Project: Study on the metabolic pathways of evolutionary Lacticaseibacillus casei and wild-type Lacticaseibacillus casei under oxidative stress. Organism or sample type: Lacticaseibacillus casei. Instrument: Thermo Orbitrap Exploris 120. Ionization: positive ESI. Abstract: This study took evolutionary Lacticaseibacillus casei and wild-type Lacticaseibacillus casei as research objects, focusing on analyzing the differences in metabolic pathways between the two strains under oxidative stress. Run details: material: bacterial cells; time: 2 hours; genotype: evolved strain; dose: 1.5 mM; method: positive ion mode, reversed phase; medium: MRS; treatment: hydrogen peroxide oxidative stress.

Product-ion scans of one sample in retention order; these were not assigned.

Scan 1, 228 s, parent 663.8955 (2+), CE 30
151.0966 0.16,
155.0706 0.39,
157.0858 0.12,
175.0960 0.21,
177.1122 1.00,
181.0859 0.08,
195.1227 0.33,
199.0959 0.19,
219.1217 0.09,
221.1382 0.11,
239.1488 0.37,
243.1225 0.19,
283.1754 0.30,
287.1500 0.10,
327.2010 0.11,
331.1744 0.10,
371.2272 0.08,
375.2010 0.09

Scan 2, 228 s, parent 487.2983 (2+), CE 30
111.0441 0.16,
113.0599 0.05,
117.0910 0.04,
122.0653 0.10,
125.0601 0.04,
129.0547 0.06,
131.0705 0.07,
133.0859 1.00,
134.0895 0.04,
144.0779 0.08,
155.0699 0.12,
166.0917 0.05,
173.0810 0.04,
175.0972 0.06,
177.1122 0.22,
199.0965 0.04,
239.1484 0.04,
261.1335 0.04

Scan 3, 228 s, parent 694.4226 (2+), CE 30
151.0963 0.10,
155.0704 0.34,
157.0855 0.12,
175.0971 0.22,
177.1123 1.00,
195.1225 0.20,
199.0966 0.20,
219.1232 0.07,
221.1393 0.14,
239.1487 0.27,
243.1226 0.24,
283.1754 0.30,
287.1494 0.18,
327.2009 0.19,
331.1734 0.13,
371.2285 0.08,
375.2014 0.12,
415.2532 0.09

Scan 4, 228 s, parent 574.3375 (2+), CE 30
125.0597 0.02,
131.0703 0.07,
133.0859 1.00,
134.0894 0.03,
137.0599 0.09,
151.0968 0.06,
155.0701 0.14,
175.0968 0.04,
177.1121 0.20,
187.1076 0.03,
195.1230 0.08,
199.0960 0.08,
215.1391 0.11,
226.9391 0.03,
239.1482 0.05,
243.1221 0.05,
283.1752 0.03,
287.1498 0.03

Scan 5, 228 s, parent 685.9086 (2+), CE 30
151.0969 0.12,
155.0704 0.41,
157.0863 0.11,
175.0968 0.18,
177.1120 1.00,
195.1227 0.23,
199.0959 0.23,
221.1378 0.11,
239.1487 0.26,
243.1229 0.19,
269.1384 0.08,
283.1758 0.27,
287.1495 0.22,
327.2036 0.19,
331.1746 0.12,
371.2269 0.11,
375.2020 0.19,
419.2291 0.11

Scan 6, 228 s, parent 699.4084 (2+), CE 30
151.0971 0.12,
155.0701 0.41,
157.0861 0.09,
175.0966 0.22,
177.1122 1.00,
181.0862 0.07,
195.1230 0.21,
199.0965 0.20,
226.9402 0.08,
239.1495 0.15,
243.1228 0.17,
269.1366 0.06,
283.1765 0.11,
287.1497 0.13,
331.1749 0.18,
375.2010 0.11,
419.2262 0.11,
463.2547 0.10

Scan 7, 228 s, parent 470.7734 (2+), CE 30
99.0441 0.35,
100.0520 0.07,
102.0676 0.05,
111.0441 0.26,
113.0596 0.07,
117.0910 0.04,
122.0650 0.16,
124.0809 0.05,
129.0551 0.08,
131.0704 0.11,
133.0859 1.00,
134.0896 0.07,
144.0780 0.16,
155.0703 0.13,
166.0906 0.06,
173.0818 0.05,
175.0966 0.06,
177.1121 0.19

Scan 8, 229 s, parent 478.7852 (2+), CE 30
102.0679 0.05,
111.0443 0.20,
113.0598 0.06,
117.0912 0.05,
122.0651 0.11,
124.0805 0.04,
125.0600 0.04,
129.0550 0.06,
131.0707 0.09,
133.0860 1.00,
134.0894 0.06,
137.0595 0.03,
144.0782 0.09,
155.0702 0.16,
166.0915 0.07,
173.0809 0.05,
175.0965 0.06,
177.1122 0.19

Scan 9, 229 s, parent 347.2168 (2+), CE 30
73.0285 0.38,
80.0545 0.39,
80.5562 0.03,
87.0441 0.14,
89.0597 1.00,
90.0633 0.02,
102.0675 0.37,
102.5692 0.04,
124.0807 0.19,
124.5823 0.03,
131.0702 0.02,
133.0859 0.58,
134.0895 0.02,
146.0937 0.04,
153.5993 0.03,
155.0990 0.04,
159.1024 0.02,
177.1122 0.09

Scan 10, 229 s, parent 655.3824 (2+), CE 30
137.0598 0.32,
139.0755 0.15,
151.0970 0.11,
155.0701 0.33,
157.0860 0.17,
175.0966 0.26,
177.1123 1.00,
178.1162 0.19,
181.0863 0.13,
195.1229 0.18,
199.0963 0.11,
226.9346 0.18,
239.1489 0.25,
243.1220 0.17,
283.1759 0.18,
287.1490 0.11,
327.2017 0.09,
331.1754 0.10

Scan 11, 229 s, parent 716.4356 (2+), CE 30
151.0967 0.10,
155.0704 0.36,
157.0861 0.12,
175.0966 0.19,
177.1121 1.00,
195.1223 0.20,
199.0967 0.22,
221.1383 0.16,
239.1489 0.29,
243.1230 0.18,
283.1750 0.24,
287.1486 0.17,
327.2015 0.19,
331.1744 0.12,
371.2279 0.10,
375.2031 0.11,
419.2271 0.10,
459.2780 0.08

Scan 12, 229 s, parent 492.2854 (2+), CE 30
111.0441 0.21,
113.0601 0.07,
117.0913 0.05,
122.0652 0.21,
124.0809 0.03,
125.0597 0.04,
129.0551 0.08,
131.0704 0.09,
133.0860 1.00,
134.0893 0.04,
137.0600 0.04,
144.0780 0.11,
155.0703 0.15,
166.0920 0.05,
173.0814 0.04,
175.0971 0.05,
177.1122 0.18,
199.0963 0.05
